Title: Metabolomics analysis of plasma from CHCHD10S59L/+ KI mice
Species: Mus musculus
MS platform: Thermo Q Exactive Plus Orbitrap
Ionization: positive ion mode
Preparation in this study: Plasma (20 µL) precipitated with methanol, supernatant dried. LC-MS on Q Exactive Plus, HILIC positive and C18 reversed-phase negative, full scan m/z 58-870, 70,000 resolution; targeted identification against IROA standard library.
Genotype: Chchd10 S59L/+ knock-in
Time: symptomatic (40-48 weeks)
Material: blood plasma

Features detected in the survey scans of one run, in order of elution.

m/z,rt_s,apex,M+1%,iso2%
112.076,701,4.6e5,-,-
391.069,701,2.8e5,-,-
691.014,702,1.6e6,65,-
608.321,702,6.8e5,-,-
300.025,702,3.6e5,-,-
731.394,702,4.8e5,37,12
638.369,703,4.8e5,35,-
104.108,705,1.4e6,6,-
162.113,705,1.4e6,6,-
132.077,705,5.9e5,-,-
170.118,705,4.3e5,-,-
204.124,705,3.1e5,-,-
303.885,705,2.8e5,-,-
112.076,705,4.8e5,9,-
141.066,705,1.2e6,-,-
198.088,705,3.3e5,-,-
424.211,706,4.3e5,-,-
114.092,708,4.7e5,-,-
434.195,710,5.0e5,21,-
86.061,710,5.4e5,-,-
624.353,710,3.5e5,35,-
428.206,712,3.1e5,25,-
74.061,712,5.0e5,-,-
440.242,712,5.0e5,20,-
61.041,713,5.7e5,-,-
162.113,713,1.7e6,8,-
132.077,713,7.3e5,-,-
144.102,713,7.2e5,-,-
119.090,713,6.9e5,-,-
223.989,713,6.7e5,-,-
204.124,713,4.3e5,-,-
81.046,713,4.0e5,-,-
129.066,713,3.2e5,-,-
200.973,713,3.1e5,-,-
186.957,713,3.0e5,-,-
570.342,714,9.6e5,29,-
478.222,714,3.6e5,27,-
112.076,716,4.8e5,-,-
483.805,716,2.7e5,60,-
489.805,716,3.1e5,23,-
86.061,717,5.2e5,-,-
72.082,718,3.9e5,-,-
104.108,718,1.5e6,7,-
162.113,718,1.4e6,-,-
132.077,718,5.8e5,-,-
303.885,718,2.9e5,-,-
204.124,718,2.7e5,-,-
482.779,718,2.6e5,50,-
295.177,720,3.6e5,11,-
212.104,721,9.1e5,11,-
61.041,722,5.3e5,-,-
241.155,722,3.6e5,-,-
428.206,722,2.0e6,20,3
112.076,722,5.1e5,-,-
468.237,723,1.0e6,20,5
114.092,723,4.5e5,-,-
112.076,725,5.1e5,-,-
104.108,725,1.4e6,6,-
162.113,725,1.3e6,7,-
144.102,725,5.6e5,-,-
132.077,725,4.5e5,-,-
204.124,725,2.6e5,-,-
303.885,725,2.7e5,-,-
114.092,727,4.5e5,-,-
476.291,728,1.8e6,-,-
474.782,730,5.0e5,66,-
112.076,731,5.0e5,-,-
72.082,732,4.4e5,-,-
86.061,732,5.4e5,-,-
114.092,733,4.6e5,-,-
469.789,734,1.3e6,54,-
60.045,738,4.3e5,-,-
162.113,739,7.4e5,11,-
104.108,740,1.1e6,-,-
468.782,741,3.7e5,-,-
461.774,741,5.0e5,60,-
143.997,743,4.3e5,-,-
441.758,743,8.7e5,52,-
565.327,743,3.0e5,30,-
414.190,744,2.8e5,20,-
112.076,745,5.1e5,8,-
143.997,745,4.5e5,-,-
248.114,746,8.7e5,10,-
408.180,746,6.8e5,18,-
130.050,746,3.0e5,-,-
148.043,746,1.6e6,6,5
205.083,746,1.2e6,8,-
440.750,748,4.3e5,-,-
184.170,749,3.2e5,-,-
483.787,750,4.7e5,-,-
422.195,751,7.1e5,23,-
112.076,751,5.0e5,-,-
208.040,751,4.2e5,-,-
482.779,752,4.9e5,-,-
70.066,753,4.0e5,-,-
143.997,753,4.9e5,-,-
125.987,753,1.6e6,-,-
476.779,754,3.5e5,-,-
475.771,754,3.1e5,57,-
441.758,755,1.2e6,48,-
114.092,755,4.6e5,-,-
428.746,757,4.3e5,-,-
112.076,757,5.2e5,-,-
83.061,757,1.3e6,-,-
489.769,757,5.1e5,56,-
447.758,760,8.4e5,-,-
265.113,760,9.1e5,13,5
122.072,760,5.1e5,10,-
143.997,760,4.7e5,-,-
114.067,761,6.0e5,-,-
469.771,762,4.4e5,-,-
441.252,762,2.9e5,-,-
244.166,762,2.7e5,-,-
84.960,763,7.8e5,-,-
230.151,763,1.0e6,11,-
440.751,763,5.0e5,-,-
102.092,765,3.3e5,-,-
104.071,765,2.7e5,-,-
470.273,765,2.9e5,-,-
448.260,765,4.3e5,-,-
143.997,766,4.9e5,-,-
394.164,766,4.7e5,19,-
435.252,767,2.0e6,29,-
438.190,770,4.2e5,20,-
462.764,770,3.9e5,-,-
455.756,770,3.0e5,53,-
112.076,771,4.9e5,-,-
143.997,771,4.8e5,-,-
114.092,771,4.5e5,-,-
408.180,772,4.7e5,22,-
328.153,772,3.3e5,-,-
72.082,773,6.0e5,-,-
74.061,773,4.9e5,-,-
239.187,774,4.2e5,17,-
244.166,775,5.7e5,-,-
384.179,776,5.8e5,17,-
112.076,776,5.2e5,-,-
288.156,781,2.7e5,12,-
114.092,782,4.7e5,-,-
104.071,783,2.7e5,-,-
112.076,785,5.2e5,-,-
74.061,785,5.4e5,5,-
60.045,786,4.5e5,-,-
112.076,787,5.0e5,-,-
208.181,787,4.7e5,19,-
120.102,789,2.9e5,-,-
95.061,789,1.6e6,6,-
162.113,791,5.9e5,7,-
435.753,791,3.0e5,31,-
382.164,792,4.9e5,19,-
400.211,793,7.1e5,18,-
104.071,793,2.9e5,-,-
100.076,793,3.2e5,-,-
70.066,793,3.9e5,-,-
219.098,793,1.2e6,10,-
244.166,793,5.6e5,13,-
113.108,795,4.4e5,9,-
143.997,797,3.2e5,-,-
112.076,800,5.4e5,-,-
60.045,800,4.4e5,-,-
427.743,800,3.3e5,16,-
111.075,804,4.0e5,-,-
104.108,804,1.1e6,4,-
100.076,804,3.9e5,-,-
461.755,805,2.8e5,56,-
102.092,806,3.6e5,-,-
157.074,806,2.7e5,-,-
370.164,806,2.7e5,-,-
95.061,807,2.9e5,-,-
240.030,808,2.9e5,-,-
104.071,809,2.6e5,-,-
114.067,809,6.0e5,-,-
354.013,809,2.8e5,-,-
144.983,810,2.8e5,-,-
120.102,811,3.0e5,-,-
114.092,811,4.8e5,-,-
368.148,813,4.4e5,16,-
372.143,814,5.2e5,17,-
175.119,814,2.1e6,6,-
114.092,814,4.7e5,-,-
104.071,815,2.8e5,-,-
70.066,816,3.7e5,-,-
314.137,816,3.1e5,-,-
104.071,818,2.7e5,-,-
120.102,818,2.9e5,-,-
235.093,818,5.1e5,9,-
353.011,818,4.5e5,-,-
697.031,819,3.5e5,34,76
384.179,819,3.4e5,19,-
352.017,819,4.5e5,-,-
120.102,823,2.7e5,-,-
70.066,827,3.8e5,-,-
358.127,828,4.7e5,14,-
100.076,828,3.3e5,8,-
120.102,829,2.9e5,-,-
112.076,832,5.6e5,-,-
120.102,833,2.8e5,-,-
356.148,834,1.5e6,14,3
110.072,835,3.5e5,-,-
74.061,837,5.4e5,-,-
